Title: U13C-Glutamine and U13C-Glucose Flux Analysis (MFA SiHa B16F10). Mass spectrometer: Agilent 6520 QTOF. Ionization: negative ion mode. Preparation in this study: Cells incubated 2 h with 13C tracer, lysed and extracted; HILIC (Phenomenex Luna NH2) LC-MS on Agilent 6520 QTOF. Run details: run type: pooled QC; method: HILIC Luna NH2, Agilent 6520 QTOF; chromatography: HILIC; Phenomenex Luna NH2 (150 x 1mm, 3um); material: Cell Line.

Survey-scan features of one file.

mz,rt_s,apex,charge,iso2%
825.545,513,1.4e3,-,-
325.031,515,2.0e3,-,-
79.956,515,1.6e3,-,-
211.075,516,2.0e3,-,-
177.037,516,1.8e3,-,-
117.055,516,1.3e3,-,-
263.003,518,1.8e3,-,-
192.062,518,1.4e3,-,-
850.560,518,1.2e3,-,-
196.026,519,1.4e3,-,-
265.046,520,3.3e3,-,-
194.903,520,2.1e3,-,-
345.093,521,1.8e3,-,-
231.133,521,1.1e3,-,-
211.070,522,1.8e3,-,-
824.545,522,1.5e3,-,-
331.120,522,1.4e3,-,-
313.049,523,2.0e3,-,-
129.052,523,1.9e3,-,-
726.541,524,3.4e3,-,-
265.141,524,2.3e3,-,-
187.105,524,1.3e3,-,-
775.531,526,3.6e3,-,-
259.092,526,2.6e3,-,-
982.999,526,1.6e3,-,-
406.156,526,1.4e3,-,-
286.099,527,2.6e3,-,-
151.072,527,1.3e3,-,-
307.092,528,2.1e3,-,-
172.058,529,1.9e3,-,-
362.147,529,1.5e3,-,-
215.045,529,1.5e3,-,-
281.079,529,1.4e3,-,-
727.545,530,1.6e3,-,-
324.043,530,1.6e3,-,-
734.499,530,1.3e3,-,-
222.025,530,1.2e3,-,-
334.127,530,1.1e3,-,-
800.543,531,3.4e3,-,-
776.552,531,2.5e3,1,-
151.075,531,1.7e3,-,-
339.120,531,1.6e3,-,-
329.088,531,1.4e3,-,-
318.128,531,1.3e3,-,-
281.075,532,1.4e3,-,-
232.922,532,1.3e3,-,-
574.493,533,1.3e3,-,-
778.581,533,1.3e3,-,-
211.075,534,1.6e3,-,-
324.041,535,1.7e3,-,-
801.548,535,1.6e3,-,-
248.040,536,1.4e3,-,-
255.092,537,1.1e3,-,-
406.152,538,1.2e3,-,-
217.030,538,1.2e3,-,-
289.061,539,2.0e3,-,-
265.145,540,2.1e3,-,-
804.605,542,2.5e3,-,-
181.964,542,1.2e3,-,-
389.117,544,1.6e3,-,-
245.091,544,1.3e3,-,-
242.079,544,1.2e3,-,-
215.031,545,2.6e3,-,-
221.105,545,1.5e3,-,-
705.992,547,1.7e3,-,-
124.994,547,1.7e3,-,-
263.051,547,1.6e3,-,-
816.576,547,1.4e3,-,-
339.032,549,1.5e3,-,-
331.096,551,1.4e3,-,-
245.094,551,1.3e3,-,-
332.089,551,1.3e3,-,-
263.047,553,1.6e3,-,-
826.555,553,1.4e3,-,-
223.046,553,1.3e3,-,-
263.052,554,1.8e3,-,-
820.567,554,1.7e3,-,-
816.586,554,1.5e3,-,-
224.009,555,1.5e3,-,-
389.123,556,1.7e3,-,-
204.063,557,1.2e3,-,-
794.552,558,2.7e3,-,-
705.985,559,1.2e3,-,-
444.136,561,1.3e3,-,-
180.064,562,1.4e3,-,-
636.213,562,1.2e3,-,-
812.547,562,1.1e3,-,-
329.091,563,2.5e3,-,-
290.063,563,1.4e3,-,-
210.032,565,2.1e3,-,-
180.061,565,1.3e3,-,-
369.237,565,1.1e3,-,-
815.562,566,2.9e3,-,-
146.062,566,2.4e3,-,-
541.137,566,1.4e3,-,-
120.038,566,1.3e3,-,-
372.138,567,1.3e3,-,-
846.544,567,1.2e3,-,-
539.138,568,2.9e3,-,-
754.550,568,1.3e3,-,-
224.007,570,1.5e3,-,-
234.079,570,1.2e3,-,-
316.064,570,1.2e3,-,-
775.533,571,1.3e3,-,-
444.129,571,1.3e3,-,-
810.554,571,1.3e3,1,-
846.534,572,1.3e3,-,-
330.090,573,1.5e3,-,-
796.555,574,1.4e3,1,-
278.109,574,1.1e3,-,-
134.893,575,1.8e3,-,-
332.914,575,1.3e3,-,-
152.081,576,2.1e3,-,-
257.922,576,1.1e3,-,-
151.076,577,3.3e3,-,-
127.049,578,2.8e3,-,-
114.056,578,2.1e3,-,-
289.065,578,1.6e3,-,-
781.570,579,2.4e3,-,-
332.083,579,1.8e3,-,-
328.148,579,1.2e3,-,-
636.212,579,1.2e3,-,-
326.033,580,1.3e3,-,-
148.070,581,1.9e3,-,-
795.555,581,1.4e3,-,-
224.010,582,1.8e3,-,-
210.034,583,2.0e3,-,-
783.570,583,1.2e3,-,-
227.102,584,1.3e3,-,-
289.071,584,1.2e3,-,-
806.583,585,1.7e3,-,-
519.111,585,1.2e3,-,-
443.131,586,3.8e3,1,-
808.568,586,2.3e3,-,-
846.538,586,1.2e3,-,-
390.124,587,1.4e3,-,-
402.138,587,1.4e3,-,-
332.076,589,2.3e3,-,-
316.065,590,1.6e3,-,-
224.012,590,1.2e3,-,-
255.096,591,3.1e3,-,-
327.031,591,2.5e3,-,-
328.153,591,1.3e3,-,-
132.011,591,1.3e3,-,-
330.085,592,1.6e3,-,-
200.128,592,1.3e3,-,-
782.564,593,2.4e3,-,-
635.209,593,2.0e3,-,-
331.100,595,2.9e3,-,-
332.918,595,1.6e3,-,-
288.066,596,3.3e3,-,-
304.064,596,2.7e3,-,-
306.064,596,1.2e3,-,-
219.079,597,1.9e3,-,-
297.031,597,1.2e3,-,-
347.089,598,3.1e3,-,-
215.035,598,3.0e3,-,-
442.134,598,2.9e3,-,-
330.079,598,2.1e3,-,-
726.542,598,1.6e3,-,-
374.138,599,1.7e3,-,-
317.095,599,1.6e3,-,-
289.068,599,1.3e3,-,-
769.554,599,1.2e3,-,-
388.131,600,3.2e3,-,-
189.036,600,2.1e3,-,-
339.035,600,1.9e3,-,-
373.119,600,1.4e3,-,-
271.154,600,1.1e3,-,-
278.113,601,2.6e3,-,-
373.125,601,1.3e3,-,-
260.917,601,1.3e3,-,-
956.974,602,3.9e3,-,-
330.084,602,2.3e3,-,-
316.067,602,1.9e3,-,-
223.048,602,1.7e3,-,-
431.175,602,1.3e3,-,-
637.209,602,1.2e3,-,-
221.051,603,3.4e3,-,-
332.074,603,2.8e3,-,-
262.060,603,1.3e3,-,-
250.054,603,1.2e3,-,-
276.050,604,2.5e3,-,-
304.065,604,2.0e3,-,-
317.093,604,1.8e3,-,-
775.905,604,1.5e3,-,-
464.298,604,1.3e3,-,-
328.150,605,2.6e3,-,-
369.240,605,2.0e3,-,-
232.923,605,1.9e3,-,-
333.102,605,1.5e3,-,-
391.126,605,1.3e3,-,-
297.026,605,1.2e3,-,-
329.093,606,3.9e3,-,-
248.043,606,3.4e3,-,-
312.907,606,2.7e3,1,55
257.923,606,2.6e3,-,-
210.931,606,2.0e3,-,-
303.078,606,1.5e3,-,-
346.092,606,1.4e3,-,-
329.922,606,1.3e3,-,-
315.112,606,1.2e3,-,-
415.170,607,1.6e3,-,-
776.406,607,1.5e3,-,-
502.245,607,1.3e3,-,-
809.571,607,1.2e3,-,-
331.104,608,3.7e3,-,-
389.123,608,2.3e3,-,-
259.920,608,1.8e3,-,-
372.137,608,1.5e3,-,-
958.971,608,1.5e3,-,-
982.997,609,1.6e3,-,-
364.125,609,1.6e3,1,42
208.056,609,1.4e3,-,-
470.248,609,1.2e3,-,-
263.052,610,2.9e3,-,-
317.098,611,1.9e3,-,-
306.068,611,1.3e3,-,-
486.240,611,1.2e3,-,-
217.115,612,2.0e3,-,-
290.066,612,1.6e3,-,-
390.128,612,1.6e3,-,-
373.128,612,1.4e3,-,-
276.932,612,1.3e3,-,-
251.111,613,1.3e3,-,-
258.149,613,1.2e3,-,-
331.923,613,1.2e3,-,-
217.060,614,1.7e3,-,-
195.037,614,1.3e3,-,-
298.990,616,3.8e3,-,-
388.129,616,2.9e3,-,-
236.060,616,1.7e3,-,-
444.135,616,1.2e3,-,-
300.038,617,3.2e3,-,-
312.091,617,2.1e3,-,-
263.160,617,2.0e3,-,-
804.564,617,1.6e3,-,-
316.065,617,1.5e3,-,-
262.061,617,1.2e3,-,-
311.085,617,1.1e3,-,-
309.082,618,3.9e3,-,-
208.069,618,2.3e3,-,-
148.990,618,1.9e3,-,-
192.998,618,1.9e3,-,-
131.046,618,1.7e3,-,-
305.007,618,1.7e3,-,-
151.999,618,1.5e3,-,-
287.985,618,1.4e3,-,-
830.958,618,1.3e3,-,-
392.958,618,1.2e3,-,-
227.031,619,3.5e3,-,-
225.085,619,2.1e3,-,-
304.077,619,2.1e3,-,-
768.550,619,1.9e3,-,-
252.087,619,1.6e3,-,-
308.092,619,1.3e3,-,-
226.022,619,1.2e3,-,-
323.085,620,2.8e3,-,-
114.024,620,1.6e3,-,-
315.118,620,1.6e3,-,-
279.068,620,1.5e3,-,-
196.007,620,1.2e3,-,-
308.087,620,1.1e3,-,-
525.293,621,1.4e3,-,-
303.077,621,1.1e3,-,-
273.986,622,4.0e3,-,-
405.070,622,2.8e3,-,-
137.035,622,2.4e3,-,-
269.978,622,1.9e3,-,-
408.081,622,1.7e3,-,-
117.033,622,1.4e3,-,-
116.035,622,1.3e3,-,-
1010.026,622,1.2e3,-,-
290.065,622,1.2e3,-,-
130.051,622,1.2e3,-,-
291.996,623,3.2e3,-,-
524.297,623,3.0e3,-,-
419.090,623,2.7e3,-,-
422.103,623,1.8e3,-,-
272.986,623,1.6e3,-,-
146.044,624,3.7e3,-,-
316.120,625,3.1e3,-,-
423.105,625,1.5e3,-,-
420.102,626,2.0e3,-,-
304.067,627,2.9e3,-,-
272.000,627,2.2e3,-,-
319.130,627,2.0e3,-,-
89.024,627,1.4e3,-,-
880.021,628,1.2e3,-,-
465.172,629,2.0e3,1,-
226.088,630,3.5e3,-,-
276.061,630,2.4e3,-,-
522.282,630,2.0e3,-,-
278.062,630,1.2e3,-,-
88.041,631,3.9e3,-,-
164.039,631,1.8e3,-,-
272.006,632,2.3e3,-,-
549.175,632,2.2e3,-,-
225.087,632,1.5e3,-,-
451.179,632,1.3e3,-,-
324.077,634,2.3e3,-,-
157.123,635,1.6e3,-,-
216.086,636,3.4e3,-,-
804.600,636,1.6e3,-,-
444.202,636,1.4e3,-,-
272.010,636,1.3e3,-,-
147.085,636,1.2e3,-,-
140.011,637,1.7e3,-,-
392.074,637,1.3e3,-,-
399.057,638,1.3e3,-,-
255.231,639,2.2e3,-,-
289.062,640,1.7e3,-,-
309.112,640,1.3e3,-,-
391.107,640,1.2e3,-,-
304.063,641,2.0e3,-,-
345.100,643,1.6e3,-,-
372.109,644,2.9e3,-,-
211.073,644,1.8e3,-,-
289.058,644,1.6e3,-,-
130.042,645,1.3e3,-,-
129.040,647,2.3e3,-,-
283.264,648,2.3e3,-,-
249.037,649,3.8e3,-,-
334.146,650,1.3e3,-,-
405.156,652,1.8e3,-,-
818.589,653,1.2e3,-,-
192.071,654,1.5e3,-,-
118.050,655,2.0e3,-,-
217.085,655,1.4e3,-,-
255.233,657,2.3e3,-,-
265.146,657,1.1e3,-,-
285.100,658,4.0e3,-,-
391.288,658,3.2e3,-,-
185.022,658,2.2e3,-,-
275.106,658,1.9e3,-,-
192.066,658,1.7e3,-,-
211.074,658,1.3e3,-,-
208.071,659,2.2e3,-,-
173.056,659,1.7e3,-,-
253.023,659,1.5e3,-,-
116.036,662,3.5e3,-,-
74.026,662,3.1e3,-,-
285.047,662,1.5e3,-,-
177.041,663,2.0e3,-,-
405.154,663,1.9e3,-,-
210.928,663,1.4e3,-,-
318.147,663,1.2e3,-,-
292.892,664,3.1e3,-,-
195.042,664,2.7e3,-,-
217.086,664,1.5e3,-,-
331.266,665,1.2e3,-,-
291.101,665,1.1e3,-,-
155.947,667,1.9e3,-,-
288.069,667,1.4e3,-,-
187.071,667,1.2e3,-,-
254.904,667,1.2e3,-,-
203.068,668,1.6e3,-,-
174.956,669,2.7e3,-,-
347.088,669,1.2e3,-,-
816.578,669,1.1e3,-,-
345.093,670,2.9e3,-,-
325.030,670,2.5e3,-,-
233.046,670,1.8e3,-,-
287.143,671,1.9e3,2,-
327.024,671,1.3e3,-,-
331.103,671,1.1e3,-,-
286.912,672,1.6e3,-,-
176.927,672,1.2e3,-,-
274.054,673,2.3e3,-,-
283.264,675,2.1e3,-,-
310.902,675,1.5e3,-,-
216.022,677,1.8e3,-,-
314.874,677,1.4e3,-,-
211.000,677,1.3e3,-,-
255.025,677,1.2e3,-,-
285.047,677,1.2e3,-,-
116.964,678,3.5e3,-,-
314.923,678,1.8e3,-,-
134.974,678,1.2e3,-,-
254.907,679,2.2e3,-,-
122.968,679,1.3e3,-,-
156.950,680,2.2e3,-,-
258.925,680,1.2e3,-,-
289.064,681,2.3e3,-,-
188.940,682,2.6e3,-,-
192.069,683,1.6e3,-,-
253.020,683,1.5e3,-,-
354.860,683,1.2e3,-,-
336.900,685,2.6e3,-,-
211.067,685,1.3e3,-,-
196.073,685,1.2e3,-,-
294.902,688,1.5e3,-,-
228.933,688,1.2e3,-,-
116.968,689,2.9e3,-,-
248.972,689,2.8e3,-,-
336.908,690,2.8e3,-,-
436.867,690,1.6e3,-,-
247.037,691,3.9e3,-,-
339.046,691,1.7e3,-,-
238.082,692,1.1e3,-,-
